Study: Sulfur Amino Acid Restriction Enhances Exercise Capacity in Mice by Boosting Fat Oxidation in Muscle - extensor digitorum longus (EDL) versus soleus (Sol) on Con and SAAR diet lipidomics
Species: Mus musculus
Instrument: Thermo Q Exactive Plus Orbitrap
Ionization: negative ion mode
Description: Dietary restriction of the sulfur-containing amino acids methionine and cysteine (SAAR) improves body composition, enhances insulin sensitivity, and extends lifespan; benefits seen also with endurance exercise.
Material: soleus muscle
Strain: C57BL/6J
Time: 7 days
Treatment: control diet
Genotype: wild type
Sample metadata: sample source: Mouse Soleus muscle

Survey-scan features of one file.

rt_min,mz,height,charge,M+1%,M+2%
10.85,466.071,9.0e5,1,31,48
10.85,734.310,5.1e5,1,38,-
10.85,325.275,4.0e5,-,-,-
10.85,294.179,2.2e5,-,-,-
10.85,965.759,2.1e5,-,-,-
10.85,391.322,1.7e5,-,-,-
10.85,818.499,1.7e5,-,-,-
10.85,960.556,1.7e5,-,-,-
10.85,595.494,1.6e5,-,-,-
10.87,663.458,6.2e5,-,-,-
10.87,741.664,4.5e5,1,35,-
10.87,353.210,4.1e5,-,-,-
10.87,427.114,4.0e5,-,-,-
10.87,472.298,3.8e5,-,-,-
10.87,946.525,3.4e5,1,34,-
10.87,409.311,3.4e5,-,-,-
10.87,726.260,2.6e5,-,-,-
10.87,928.512,2.3e5,-,-,-
10.87,859.676,2.3e5,-,-,-
10.87,684.338,2.2e5,-,-,-
10.87,393.278,2.1e5,-,-,-
10.87,997.763,2.0e5,-,-,-
10.87,673.469,1.3e5,-,-,-
10.87,516.312,1.0e5,-,-,-
10.90,636.338,8.6e5,1,31,54
10.90,440.118,8.4e5,-,-,-
10.90,750.305,6.8e5,-,-,-
10.90,433.113,6.3e5,-,-,-
10.90,762.634,4.8e5,-,-,-
10.90,254.842,4.8e5,-,-,-
10.90,430.113,4.3e5,-,-,-
10.90,431.112,4.1e5,-,-,-
10.90,732.294,4.0e5,-,-,-
10.90,485.312,3.8e5,-,-,-
10.90,381.337,3.6e5,-,-,-
10.90,351.221,3.5e5,-,-,-
10.90,223.849,3.3e5,-,-,-
10.90,442.116,3.2e5,-,-,-
10.90,400.105,3.1e5,-,-,-
10.90,484.213,3.0e5,-,-,-
